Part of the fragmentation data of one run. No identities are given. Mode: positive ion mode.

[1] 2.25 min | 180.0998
```
(84.0795,136),
(93.0694,66),
(116.0711,220),
(127.0879,59),
(128.0663,61),
(129.1056,118),
(130.9818,66),
(133.0956,64),
(134.0607,57),
(140.0701,73),
(157.1324,77),
(180.1008,999)
```

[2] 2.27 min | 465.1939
```
(113.0683,45),
(116.0676,48),
(133.0872,49),
(148.0516,51),
(171.1135,52),
(175.0923,47),
(184.1093,71),
(214.1046,44),
(217.1010,48),
(261.2053,57),
(278.0958,45),
(371.2243,82),
(405.1718,45),
(420.1537,51),
(420.2551,51),
(428.1859,65),
(436.1318,61),
(448.2620,44),
(456.1394,54),
(463.1418,68),
(463.2349,48),
(465.1957,999)
```

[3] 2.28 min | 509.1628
```
(116.9864,75),
(139.0917,66),
(147.1174,99),
(152.0433,68),
(158.0938,75),
(167.0977,85),
(197.1276,80),
(205.0325,90),
(222.0370,87),
(253.1375,80),
(268.0594,71),
(303.0881,87),
(307.0990,73),
(314.0337,71),
(352.1781,78),
(386.1897,82),
(395.1884,80),
(408.1602,92),
(426.4638,82),
(490.1785,75),
(495.2300,108),
(509.1656,999)
```

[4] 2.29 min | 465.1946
```
(89.0587,100),
(129.0686,55),
(129.1080,64),
(152.9862,66),
(156.0806,69),
(160.1190,53),
(167.0679,58),
(171.1185,57),
(210.1157,79),
(220.1056,91),
(227.1132,55),
(252.9925,58),
(259.0426,60),
(261.0616,71),
(297.1833,80),
(361.1661,71),
(371.2307,88),
(401.1833,58),
(402.2092,60),
(411.9991,93),
(455.2536,66),
(465.1909,999)
```

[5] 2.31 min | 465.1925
```
(159.1124,94),
(185.1627,97),
(187.0425,132),
(204.0667,88),
(215.0901,88),
(232.0741,86),
(266.0955,88),
(273.1282,86),
(274.0291,91),
(297.0768,97),
(298.0269,86),
(317.0417,86),
(321.1504,91),
(366.2087,86),
(368.0526,88),
(428.2791,88),
(429.9730,105),
(445.2249,102),
(446.1883,94),
(462.7354,97),
(463.2666,160),
(465.1960,999)
```

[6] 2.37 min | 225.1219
```
(80.0469,62),
(122.0570,83),
(136.1116,94),
(144.0562,67),
(155.9779,96),
(160.1006,69),
(161.1196,62),
(164.0183,76),
(164.0710,999),
(164.1089,87),
(165.0740,62),
(166.0500,64),
(178.0859,57),
(181.1374,57),
(182.0813,108),
(188.0710,73),
(192.9892,60),
(202.0168,67),
(203.0316,64),
(206.0831,92),
(207.1158,115),
(215.1299,78)
```

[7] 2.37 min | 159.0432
```
(82.0174,12),
(84.0418,7),
(99.0216,13),
(103.0536,150),
(105.0447,11),
(111.0533,12),
(112.1103,10),
(114.9670,19),
(115.0473,13),
(116.9748,10),
(129.0825,13),
(131.0494,361),
(132.0507,11),
(132.1020,9),
(133.0173,12),
(143.0707,11),
(144.0814,13),
(156.0046,9),
(159.0440,999)
```

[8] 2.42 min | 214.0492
```
(84.9590,165),
(140.0824,147),
(141.0428,335),
(144.0015,323),
(154.1192,100),
(158.0732,223),
(163.1512,206),
(166.0784,165),
(167.0884,118),
(168.0196,159),
(168.0549,999),
(168.1029,100),
(173.0574,182),
(181.0706,217),
(185.1644,123),
(190.0739,165),
(194.0559,176),
(194.0884,165),
(196.0493,100),
(203.9629,112),
(204.2268,112)
```

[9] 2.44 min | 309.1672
```
(84.0808,47),
(134.0674,47),
(147.0660,61),
(180.0907,57),
(183.9760,49),
(185.0066,55),
(193.0570,71),
(211.1293,54),
(220.0445,61),
(221.1265,73),
(225.1561,61),
(229.0400,47),
(234.0974,62),
(236.1330,45),
(247.0745,69),
(262.1554,49),
(274.1178,47),
(278.1315,61),
(286.1100,55),
(290.9911,62),
(291.1024,73),
(309.1679,999)
```

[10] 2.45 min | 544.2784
```
(156.0129,368),
(186.1277,181),
(187.1027,205),
(197.1084,164),
(213.1357,293),
(240.1017,181),
(242.1180,396),
(258.1419,167),
(271.0316,614),
(272.0434,228),
(368.1636,191),
(385.1903,355),
(403.1971,542),
(404.1889,245),
(481.2381,297),
(487.1861,222),
(499.2537,177),
(516.2902,215),
(527.2474,689),
(528.2548,379),
(542.2351,215),
(544.2794,999)
```

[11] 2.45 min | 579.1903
```
(133.0854,30),
(138.0893,27),
(146.0639,49),
(187.1203,28),
(192.9817,33),
(195.0621,27),
(213.2135,40),
(287.8348,28),
(292.9667,29),
(293.0134,999),
(294.0184,140),
(295.0109,123),
(309.1451,47),
(309.1686,77),
(311.0255,32),
(311.1676,39),
(396.0868,37),
(400.1795,28),
(407.2100,28),
(486.2286,30),
(576.2518,34),
(576.3026,38)
```

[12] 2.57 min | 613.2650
```
(100.0791,84),
(147.8466,72),
(159.0802,66),
(193.0939,86),
(216.1409,70),
(222.0244,66),
(225.0394,72),
(297.0807,66),
(306.7911,68),
(329.1940,77),
(341.0275,91),
(364.2371,72),
(381.1108,86),
(394.9619,68),
(405.1122,86),
(434.0773,86),
(465.7424,75),
(496.0622,138),
(521.7889,88),
(593.2557,82),
(611.2462,507),
(613.2659,999)
```

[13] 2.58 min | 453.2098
```
(83.0847,15),
(156.0778,15),
(185.0225,13),
(195.1179,14),
(226.1075,14),
(227.1092,19),
(232.0990,27),
(263.7597,13),
(265.1789,13),
(276.1022,13),
(277.0809,13),
(285.1292,15),
(297.1438,13),
(307.1287,13),
(310.1806,15),
(315.0099,15),
(327.0597,16),
(335.1588,14),
(432.7328,13),
(451.1549,13),
(451.2157,118),
(453.2105,999)
```

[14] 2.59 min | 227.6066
```
(124.9846,62),
(139.0510,221),
(143.0029,45),
(145.0163,145),
(147.0466,45),
(148.0602,43),
(149.0975,52),
(161.0652,475),
(163.0308,247),
(170.0647,45),
(174.0736,187),
(175.0077,57),
(181.0363,140),
(183.0796,581),
(183.1275,62),
(189.0460,118),
(190.0502,63),
(204.9794,46),
(205.0922,999),
(207.0533,409),
(223.8392,58),
(225.0628,77)
```

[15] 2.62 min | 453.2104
```
(393.2105,116),
(451.2148,999),
(453.2102,200)
```

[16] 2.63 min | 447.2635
```
(87.0432,59),
(89.0602,199),
(103.0387,365),
(131.0715,71),
(133.0849,235),
(147.0642,119),
(175.0972,43),
(177.1108,161),
(191.0914,83),
(207.1213,51),
(221.1374,38),
(235.1186,69),
(324.1703,26),
(327.1970,35),
(383.2321,48),
(385.2094,47),
(393.2017,33),
(412.2278,42),
(429.2319,999),
(430.2374,223),
(431.2298,31),
(447.2601,76)
```

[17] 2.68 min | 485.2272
```
(180.1014,53),
(295.1577,27),
(363.2090,30),
(423.2275,145),
(424.2353,51),
(467.2141,48),
(482.2652,999),
(483.2685,370),
(485.2301,43)
```

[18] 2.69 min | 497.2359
```
(127.0858,11),
(182.0229,10),
(187.0618,21),
(212.1325,10),
(233.0756,10),
(243.8664,13),
(249.0712,26),
(253.1455,38),
(259.1283,13),
(293.1489,12),
(314.1344,11),
(343.1308,16),
(366.7025,12),
(379.0858,11),
(410.1660,14),
(420.2036,13),
(437.2643,10),
(454.1646,10),
(479.3007,10),
(481.2094,11),
(495.2416,91),
(497.2340,999)
```

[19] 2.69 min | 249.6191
```
(89.0540,83),
(135.1134,40),
(139.0523,88),
(145.0166,77),
(148.0583,64),
(149.1305,45),
(161.0639,370),
(162.0691,67),
(163.0277,203),
(174.0760,59),
(181.0360,130),
(183.0781,389),
(189.0449,153),
(196.0826,69),
(205.0904,248),
(207.0547,458),
(213.1446,53),
(225.0626,45),
(227.1042,999),
(233.0646,266),
(238.9663,46),
(248.0789,42)
```

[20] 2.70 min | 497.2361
```
(86.0966,9),
(191.0731,11),
(216.0939,9),
(243.1334,10),
(250.1148,9),
(254.0475,11),
(257.0874,9),
(323.0013,12),
(352.1603,18),
(382.0956,9),
(429.1136,14),
(437.2345,41),
(438.2453,14),
(449.3638,10),
(454.2948,10),
(459.2921,11),
(478.2261,10),
(485.0274,10),
(492.7416,11),
(495.1604,17),
(495.2422,381),
(497.2354,999)
```

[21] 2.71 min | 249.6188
```
(126.0434,51),
(139.0464,128),
(145.0178,208),
(148.0602,64),
(152.0591,87),
(160.0550,52),
(161.0651,339),
(163.0280,173),
(174.0836,47),
(181.0376,205),
(183.0456,47),
(183.0768,158),
(187.0288,69),
(189.0428,292),
(191.0499,49),
(205.0912,338),
(207.0532,587),
(225.0567,58),
(225.0720,68),
(227.1034,999),
(228.1078,52),
(233.0723,326)
```

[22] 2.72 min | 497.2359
```
(437.2344,95),
(438.2309,40),
(495.2408,999),
(497.2384,396)
```

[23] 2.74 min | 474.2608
```
(89.0589,355),
(103.0393,38),
(133.0852,411),
(134.0926,27),
(177.1113,162),
(221.1394,38),
(265.1637,31),
(309.1875,26),
(371.2261,29),
(415.2524,30),
(459.2793,999),
(460.2832,163)
```

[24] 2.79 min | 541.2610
```
(86.0967,9),
(125.1372,9),
(148.0609,11),
(152.0116,8),
(160.0723,8),
(257.0904,44),
(328.6590,8),
(343.3885,10),
(369.1579,10),
(375.1035,14),
(375.2047,10),
(385.1794,9),
(395.1970,8),
(397.1466,9),
(400.7379,8),
(416.0016,8),
(463.1161,8),
(481.2598,10),
(517.7289,10),
(524.2598,9),
(539.2667,81),
(541.2620,999)
```

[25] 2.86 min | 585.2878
```
(126.1007,8),
(129.1013,12),
(133.0848,21),
(155.0672,16),
(191.0937,13),
(199.1095,9),
(225.1176,8),
(229.0740,9),
(325.1720,9),
(331.9578,9),
(343.1985,10),
(424.1544,9),
(442.8757,11),
(480.2962,10),
(481.1685,9),
(539.6768,9),
(550.7983,10),
(566.2256,10),
(577.1551,9),
(582.2800,8),
(583.2961,47),
(585.2878,999)
```

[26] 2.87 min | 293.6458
```
(89.0593,154),
(139.0513,66),
(145.0197,156),
(161.0644,193),
(163.0268,124),
(181.0366,118),
(183.0775,53),
(189.0421,217),
(194.1410,53),
(196.0864,90),
(205.0911,90),
(207.0557,351),
(218.0991,138),
(227.1046,143),
(233.0694,401),
(234.0716,61),
(240.1143,105),
(249.1186,127),
(251.0799,479),
(259.0821,54),
(271.1290,999),
(277.0960,367)
```

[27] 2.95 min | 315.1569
```
(89.0593,69),
(133.0882,36),
(144.0773,17),
(145.0188,47),
(163.0261,46),
(181.0347,14),
(183.0794,17),
(189.0462,27),
(196.0861,19),
(205.0914,33),
(207.0536,42),
(218.1019,20),
(233.0703,41),
(240.1100,37),
(251.0797,46),
(262.1223,15),
(271.1338,21),
(277.0956,45),
(293.1435,145),
(294.1469,17),
(307.1859,22),
(315.1575,999)
```

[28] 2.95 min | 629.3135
```
(110.0695,14),
(155.0719,17),
(173.0862,21),
(195.0631,14),
(249.9272,13),
(305.1676,16),
(316.1397,13),
(329.1480,15),
(373.0905,14),
(408.1138,15),
(429.2533,18),
(429.3022,16),
(430.3056,26),
(461.2244,16),
(480.1123,15),
(502.2049,14),
(523.1904,14),
(529.6913,15),
(568.1719,16),
(626.2698,37),
(627.3184,313),
(629.3143,999)
```

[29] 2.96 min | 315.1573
```
(89.0602,59),
(90.0641,24),
(144.0746,30),
(145.0156,21),
(155.0938,23),
(163.0258,41),
(166.0922,53),
(186.1348,22),
(207.0533,77),
(218.1033,22),
(221.1362,34),
(225.0755,21),
(233.0659,81),
(240.1156,37),
(249.1145,23),
(251.0792,65),
(259.0821,26),
(271.1325,61),
(277.0976,49),
(293.1411,81),
(296.1794,31),
(315.1569,999)
```

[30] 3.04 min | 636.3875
```
(87.0434,59),
(89.0589,999),
(90.0637,53),
(131.0722,113),
(133.0862,661),
(134.0884,71),
(175.1018,56),
(177.1120,469),
(178.1149,43),
(219.1256,32),
(221.1386,167),
(265.1624,32),
(309.1864,59),
(353.2154,52),
(371.2274,35),
(397.2434,40),
(441.2744,73),
(485.2960,37),
(547.3327,31),
(591.3597,59),
(592.3582,32),
(636.3882,510)
```

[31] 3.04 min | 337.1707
```
(89.0617,158),
(133.0845,240),
(144.0780,129),
(145.0194,41),
(150.0885,55),
(163.0322,58),
(166.0896,93),
(171.1352,47),
(177.1114,141),
(207.0550,67),
(210.1185,43),
(214.1155,35),
(232.1311,40),
(233.0698,77),
(251.0842,61),
(262.1288,43),
(277.0974,67),
(307.1717,36),
(315.1613,133),
(321.1259,60),
(329.1857,77),
(337.1715,999)
```

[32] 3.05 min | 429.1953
```
(89.0585,85),
(95.0882,77),
(109.1032,48),
(119.0821,46),
(135.1158,51),
(145.0980,53),
(161.0952,58),
(175.1121,55),
(183.1176,105),
(191.1068,133),
(273.1213,185),
(289.0758,76),
(290.0695,49),
(295.2095,56),
(313.2190,101),
(331.2248,153),
(383.6532,56),
(385.1673,81),
(411.1806,248),
(414.2407,53),
(427.1808,49),
(429.1923,999)
```

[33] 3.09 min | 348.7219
```
(80.0526,107),
(81.9605,67),
(89.0599,999),
(90.0622,99),
(102.0683,223),
(103.0360,61),
(124.0810,229),
(130.0626,59),
(133.0863,950),
(134.0877,112),
(144.0743,123),
(155.0994,365),
(168.1073,66),
(175.1150,84),
(177.1132,684),
(199.1256,132),
(210.1110,53),
(221.1419,249),
(222.1347,72),
(265.1640,123),
(283.1770,65),
(340.2126,182)
```

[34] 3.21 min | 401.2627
```
(89.0595,999),
(102.0677,111),
(103.0377,145),
(124.0798,96),
(133.0862,979),
(155.1037,135),
(166.0932,93),
(177.1126,517),
(188.1025,110),
(199.1273,215),
(210.1170,185),
(221.1381,167),
(243.1552,76),
(265.1622,87),
(362.2270,93),
(384.2365,509),
(384.7416,119),
(385.2412,78),
(392.7514,205),
(393.2476,110),
(395.2323,157),
(399.2188,68)
```

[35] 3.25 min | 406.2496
```
(80.0561,146),
(87.0434,50),
(89.0591,999),
(90.0620,61),
(102.0695,176),
(111.0752,43),
(120.0793,55),
(123.8796,34),
(124.0828,112),
(133.0865,734),
(146.0932,105),
(155.0998,204),
(164.1034,52),
(177.1119,466),
(178.1133,47),
(186.1177,40),
(191.0934,44),
(193.0494,49),
(199.1266,143),
(221.1381,178),
(237.0760,37),
(265.1628,55)
```

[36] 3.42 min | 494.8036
```
(80.0549,37),
(87.0430,94),
(89.0597,777),
(102.0676,116),
(124.0810,73),
(133.0862,999),
(134.0906,66),
(146.0937,54),
(155.0997,300),
(166.0908,56),
(168.1102,43),
(177.1116,524),
(178.1158,75),
(193.0514,90),
(199.1248,172),
(221.1377,311),
(239.1481,42),
(243.1540,70),
(265.1655,39),
(475.2141,59),
(483.2802,37),
(487.7875,44)
```

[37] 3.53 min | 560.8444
```
(87.0449,134),
(89.0594,821),
(90.0632,96),
(102.0671,178),
(107.0717,64),
(124.0804,233),
(131.0721,83),
(133.0864,999),
(134.0892,122),
(146.0952,68),
(155.1003,231),
(164.1043,72),
(175.0952,126),
(177.1116,619),
(178.1146,65),
(193.0495,106),
(199.1261,360),
(221.1397,268),
(243.1517,214),
(265.1665,99),
(557.8326,132),
(558.3323,111)
```

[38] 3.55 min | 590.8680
```
(87.0430,124),
(89.0595,999),
(102.0681,70),
(124.0828,60),
(133.0862,903),
(134.0885,75),
(155.0990,57),
(166.0895,70),
(177.1120,463),
(188.1031,102),
(199.1250,166),
(221.1399,447),
(232.1279,110),
(243.1518,146),
(252.1665,56),
(265.1638,189),
(283.1771,63),
(397.2436,62),
(582.3555,79),
(582.8672,77),
(589.3129,102),
(590.8712,171)
```

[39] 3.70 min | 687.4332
```
(87.0446,145),
(89.0601,479),
(117.0923,78),
(131.0686,86),
(133.0854,787),
(144.0775,70),
(175.0979,119),
(177.1138,308),
(210.1212,67),
(221.1395,236),
(265.1672,100),
(283.1762,93),
(342.1912,74),
(437.2116,99),
(561.2792,70),
(671.4280,71),
(678.9221,420),
(679.4167,259),
(679.9246,151),
(681.3950,91),
(685.3583,348),
(687.4350,999)
```

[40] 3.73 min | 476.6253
```
(80.0554,166),
(87.0445,113),
(89.0587,541),
(102.0676,158),
(117.0899,56),
(124.0817,303),
(131.0727,44),
(133.0866,999),
(146.0948,154),
(155.0962,267),
(164.1044,42),
(166.0912,36),
(168.1091,97),
(175.0986,40),
(177.1105,374),
(178.1134,37),
(190.1230,41),
(199.1227,132),
(210.1185,37),
(221.1379,169),
(243.1526,47),
(265.1613,36)
```

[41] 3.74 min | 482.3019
```
(80.0556,62),
(89.0595,720),
(102.0677,205),
(124.0798,138),
(131.0660,54),
(133.0865,999),
(134.0891,71),
(144.0782,128),
(146.0940,122),
(155.1001,178),
(166.0884,93),
(175.0947,83),
(177.1128,696),
(188.1016,70),
(199.1265,180),
(210.1153,114),
(221.1369,119),
(222.1368,65),
(232.1265,55),
(265.1660,67),
(397.2465,54),
(474.9539,61)
```

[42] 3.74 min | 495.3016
```
(80.0544,95),
(87.0455,103),
(89.0597,999),
(102.0669,114),
(124.0804,152),
(133.0863,929),
(155.0996,143),
(166.0960,107),
(177.1122,716),
(188.1038,88),
(199.1267,172),
(210.1163,171),
(221.1387,440),
(232.1307,113),
(243.1488,87),
(254.1441,141),
(276.1601,78),
(396.3268,331),
(397.3271,141),
(414.3362,515),
(415.3408,219),
(495.2993,157)
```

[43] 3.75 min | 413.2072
```
(114.0901,30),
(121.0274,999),
(122.0308,124),
(126.1023,35),
(139.0478,30),
(150.0907,146),
(168.1039,201),
(173.0963,38),
(233.1639,128),
(275.1768,331),
(276.1762,43),
(285.1306,32),
(287.1327,31),
(293.1851,273),
(294.1880,52),
(316.0192,32),
(348.6734,32),
(395.1923,42),
(411.1515,63),
(411.1771,45),
(411.3013,36),
(413.2047,483)
```

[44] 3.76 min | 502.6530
```
(87.0425,263),
(89.0596,999),
(90.0641,106),
(102.0675,185),
(124.0793,176),
(131.0727,108),
(133.0861,992),
(144.0791,77),
(155.0971,205),
(166.0911,182),
(168.1075,172),
(177.1121,625),
(188.1023,115),
(190.1235,63),
(199.1272,245),
(210.1146,190),
(221.1402,408),
(232.1270,160),
(243.1523,257),
(261.1238,90),
(265.1635,99),
(470.2320,66)
```

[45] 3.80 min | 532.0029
```
(80.0541,139),
(87.0432,65),
(89.0601,888),
(102.0672,154),
(124.0800,138),
(133.0863,999),
(146.0951,98),
(155.0975,156),
(166.0894,178),
(177.1117,584),
(188.1038,125),
(199.1251,156),
(210.1159,103),
(221.1385,305),
(222.1414,80),
(243.1536,175),
(265.1660,136),
(285.8491,65),
(353.2163,89),
(481.2498,142),
(525.2881,67),
(530.2948,76)
```

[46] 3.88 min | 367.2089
```
(83.0609,25),
(95.0923,60),
(105.0694,27),
(123.0848,41),
(126.1295,35),
(136.0795,36),
(139.1135,30),
(148.1138,32),
(161.1378,23),
(181.0984,27),
(197.0617,27),
(227.1812,37),
(271.1104,26),
(317.1562,29),
(319.1774,24),
(323.1669,29),
(325.0939,26),
(331.2486,39),
(333.2444,35),
(343.2167,26),
(365.2040,25),
(367.2110,999)
```

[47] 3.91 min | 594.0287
```
(87.0456,113),
(89.0590,944),
(102.0684,163),
(113.0605,170),
(124.0815,451),
(133.0861,939),
(134.0898,147),
(146.0939,209),
(155.1008,286),
(177.1128,999),
(186.0875,93),
(199.1264,272),
(203.1297,101),
(221.1387,535),
(232.1331,106),
(243.1451,120),
(300.1925,166),
(346.1847,94),
(391.2156,96),
(436.1732,96),
(470.2657,197),
(592.3157,135)
```

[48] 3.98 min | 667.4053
```
(80.0556,309),
(89.0616,921),
(102.0677,350),
(113.0576,173),
(117.0943,275),
(124.0852,221),
(131.0744,228),
(133.0856,999),
(177.1149,662),
(199.1277,550),
(221.1343,370),
(250.1052,245),
(254.1389,200),
(265.1619,204),
(287.1761,166),
(322.1696,160),
(342.6994,200),
(546.3894,170),
(664.4550,619),
(665.3201,184),
(665.3718,313),
(665.4139,248)
```

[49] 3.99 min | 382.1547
```
(92.0916,118),
(126.0957,99),
(139.9520,99),
(142.0360,94),
(182.0480,833),
(193.1240,96),
(194.0540,182),
(250.1137,900),
(251.1172,129),
(252.1121,126),
(280.1778,91),
(324.6693,118),
(329.0569,99),
(337.1663,99),
(345.2372,88),
(346.2135,94),
(362.7347,91),
(369.2116,107),
(372.7202,115),
(380.2009,102),
(380.2589,99),
(382.1571,999)
```

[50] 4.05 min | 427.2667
```
(77.0580,18),
(89.0599,24),
(117.0669,14),
(117.0895,170),
(134.0968,15),
(135.0905,16),
(157.0598,19),
(175.1313,69),
(178.1145,19),
(233.0652,15),
(233.1760,16),
(239.0898,16),
(283.1554,18),
(331.3601,14),
(351.1817,14),
(353.2174,19),
(385.1853,18),
(389.1882,16),
(391.2066,17),
(425.1780,119),
(425.2903,43),
(427.2663,999)
```

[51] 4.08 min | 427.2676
```
(117.0886,24),
(124.0819,15),
(175.1350,18),
(191.1175,16),
(214.1104,17),
(216.0261,15),
(222.0816,16),
(239.0296,17),
(305.1252,15),
(332.0613,17),
(333.1481,15),
(365.1580,72),
(372.2708,15),
(406.2742,34),
(409.3042,19),
(410.2721,23),
(424.2888,18),
(425.0614,15),
(425.1756,146),
(425.2168,32),
(425.2840,41),
(427.2661,999)
```

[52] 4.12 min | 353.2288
```
(110.1045,58),
(141.0784,75),
(149.1319,48),
(152.0620,50),
(165.1257,46),
(167.1014,68),
(168.0741,76),
(180.1000,58),
(189.1668,58),
(192.0452,46),
(199.0616,50),
(215.1190,48),
(218.0923,53),
(251.9439,48),
(290.6980,65),
(296.1593,50),
(305.0871,46),
(306.1352,66),
(327.1864,56),
(351.1458,81),
(351.2106,103),
(353.2289,999)
```

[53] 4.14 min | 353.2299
```
(81.0690,47),
(101.0562,30),
(107.0868,27),
(123.1177,25),
(135.1166,41),
(157.1050,36),
(159.1142,42),
(196.0331,28),
(204.1066,25),
(211.0957,30),
(216.1724,32),
(223.9060,32),
(273.1611,36),
(292.1235,30),
(295.0039,26),
(302.0785,41),
(305.1271,59),
(319.1953,28),
(333.2332,38),
(351.1904,28),
(351.2197,41),
(353.2288,999)
```

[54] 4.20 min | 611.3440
```
(87.0416,111),
(89.0609,128),
(126.0903,74),
(133.0857,122),
(150.0921,328),
(161.0976,68),
(161.1305,71),
(166.0853,106),
(168.1043,566),
(204.1033,89),
(233.1645,89),
(258.1480,88),
(275.1762,359),
(276.1534,86),
(291.1707,105),
(293.1855,976),
(294.1957,199),
(469.2318,86),
(519.7975,68),
(573.3054,71),
(609.3286,82),
(611.3463,999)
```

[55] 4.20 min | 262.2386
```
(91.0483,16),
(122.0841,26),
(123.0810,13),
(145.0996,14),
(164.1060,20),
(173.0948,19),
(177.0903,30),
(181.0133,13),
(189.1238,12),
(200.1949,25),
(202.0941,18),
(209.1058,14),
(214.2132,156),
(215.2197,52),
(217.0274,17),
(220.1180,17),
(239.0462,17),
(240.1245,13),
(241.1192,25),
(244.2296,25),
(248.1122,15),
(262.2386,999)
```

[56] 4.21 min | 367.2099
```
(95.0852,31),
(107.0860,32),
(127.0740,38),
(154.9893,32),
(163.0740,32),
(169.1220,32),
(169.1437,32),
(171.1200,33),
(181.8949,32),
(182.0462,32),
(195.0464,35),
(242.2005,44),
(265.0671,34),
(277.1751,33),
(307.1121,43),
(334.2569,33),
(342.0902,44),
(345.1808,39),
(353.1516,40),
(355.0294,42),
(365.1836,55),
(367.2077,999)
```

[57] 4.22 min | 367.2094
```
(85.0662,123),
(105.0706,51),
(114.0558,49),
(117.0538,46),
(192.0475,53),
(218.0362,53),
(246.0924,49),
(267.2363,76),
(268.1210,46),
(307.1182,44),
(309.1717,40),
(315.1962,56),
(322.1671,53),
(335.7393,47),
(336.8796,42),
(343.0154,44),
(348.2194,40),
(357.2692,51),
(357.7018,63),
(365.2162,109),
(365.2693,74),
(367.2106,999)
```

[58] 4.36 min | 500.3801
```
(117.0902,798),
(135.1011,118),
(157.1022,121),
(161.1337,289),
(173.1349,148),
(175.1121,138),
(175.1360,624),
(189.1685,143),
(207.1792,196),
(233.1694,468),
(291.2168,148),
(292.2137,126),
(309.2311,138),
(329.6656,156),
(453.3372,123),
(481.3359,194),
(482.3360,136),
(483.3498,999),
(484.3573,277),
(497.1904,161),
(498.2937,164),
(500.3875,641)
```

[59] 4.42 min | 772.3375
```
(89.0612,191),
(155.0690,205),
(193.0513,303),
(237.0790,132),
(317.2018,114),
(365.2104,116),
(385.0901,999),
(386.0964,285),
(393.2355,127),
(429.1177,310),
(473.1387,194),
(474.1514,106),
(518.1586,124),
(556.3690,132),
(583.5609,109),
(692.2218,106),
(696.9831,106),
(711.9384,104),
(755.3198,251),
(756.3019,129),
(769.3872,104),
(772.3399,308)
```

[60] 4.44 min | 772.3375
```
(133.0852,289),
(155.0715,238),
(193.0516,572),
(335.1504,169),
(345.1802,162),
(359.0789,178),
(368.2184,165),
(369.1023,123),
(385.0932,999),
(386.0948,289),
(397.2567,156),
(429.1187,334),
(430.1175,223),
(450.2550,129),
(473.1429,129),
(477.2606,150),
(518.2307,123),
(595.3453,226),
(721.3357,187),
(755.3223,340),
(768.4068,196),
(772.3358,400)
```

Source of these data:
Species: Homo sapiens
MS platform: maXis
Preparation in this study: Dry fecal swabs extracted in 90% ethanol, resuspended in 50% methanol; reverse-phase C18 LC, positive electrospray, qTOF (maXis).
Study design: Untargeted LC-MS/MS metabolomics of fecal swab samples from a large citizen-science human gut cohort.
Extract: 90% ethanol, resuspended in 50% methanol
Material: feces
Title: AmericanGut3K dataset
Accession: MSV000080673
